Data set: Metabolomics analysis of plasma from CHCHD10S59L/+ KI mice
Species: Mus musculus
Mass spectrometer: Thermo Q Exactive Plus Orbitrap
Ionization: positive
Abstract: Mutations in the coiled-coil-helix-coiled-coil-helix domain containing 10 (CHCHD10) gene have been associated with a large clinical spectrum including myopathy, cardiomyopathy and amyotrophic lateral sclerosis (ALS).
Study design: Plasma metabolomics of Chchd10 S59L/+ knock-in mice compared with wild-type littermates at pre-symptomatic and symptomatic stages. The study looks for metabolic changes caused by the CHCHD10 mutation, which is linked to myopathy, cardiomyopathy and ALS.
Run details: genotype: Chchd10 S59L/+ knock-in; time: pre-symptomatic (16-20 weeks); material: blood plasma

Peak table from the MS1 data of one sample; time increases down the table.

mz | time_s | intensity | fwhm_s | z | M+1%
116.038 | 533 | 6.0e5 | 1 | - | -
691.408 | 534 | 6.4e5 | 4 | 2 | 59
658.410 | 534 | 5.4e5 | 5 | 1 | 44
666.435 | 534 | 4.2e5 | 9 | 1 | 41
638.276 | 534 | 3.9e5 | 6 | - | -
675.546 | 534 | 7.5e5 | 4 | 1 | 38
299.172 | 535 | 8.0e5 | 5 | 1 | 13
204.098 | 535 | 6.2e5 | 4 | - | -
622.374 | 535 | 5.3e5 | 4 | 1 | 30
71.069 | 535 | 2.3e6 | 5 | - | -
620.394 | 535 | 2.1e6 | 5 | 1 | 30
650.405 | 535 | 1.1e6 | 6 | 1 | 38
117.068 | 535 | 1.1e6 | 5 | 1 | 7
356.111 | 535 | 3.7e5 | 7 | - | -
330.203 | 536 | 8.4e5 | 5 | 1 | 17
706.431 | 536 | 3.9e5 | 14 | - | -
524.336 | 536 | 3.9e5 | 4 | 1 | 33
176.067 | 537 | 3.8e5 | 6 | - | -
217.119 | 537 | 3.7e5 | 5 | - | -
302.208 | 537 | 1.0e6 | 4 | 1 | 17
238.928 | 538 | 5.3e5 | 5 | - | -
249.109 | 538 | 4.7e5 | 6 | - | -
189.087 | 538 | 8.3e5 | 6 | - | -
171.077 | 538 | 6.4e5 | 7 | - | -
219.098 | 538 | 4.7e5 | 6 | - | -
186.113 | 539 | 1.7e6 | 4 | 1 | 9
88.040 | 539 | 1.9e6 | 6 | - | -
203.140 | 539 | 1.1e6 | 4 | 1 | 10
692.416 | 539 | 9.0e5 | 6 | 1 | 41
475.139 | 539 | 4.2e5 | 5 | 1 | 23
60.045 | 539 | 2.5e6 | 6 | 1 | 3
500.840 | 539 | 4.6e5 | 4 | 1 | 41
83.061 | 539 | 1.3e6 | 51 | - | -
131.082 | 539 | 7.5e5 | 5 | - | -
289.140 | 540 | 4.2e5 | 4 | 1 | 15
339.141 | 540 | 5.8e5 | 6 | 1 | 14
319.151 | 540 | 5.7e5 | 5 | 1 | 18
321.130 | 540 | 4.1e5 | 5 | - | -
342.140 | 540 | 1.4e6 | 2 | 1 | 13
280.140 | 541 | 1.8e6 | 12 | - | -
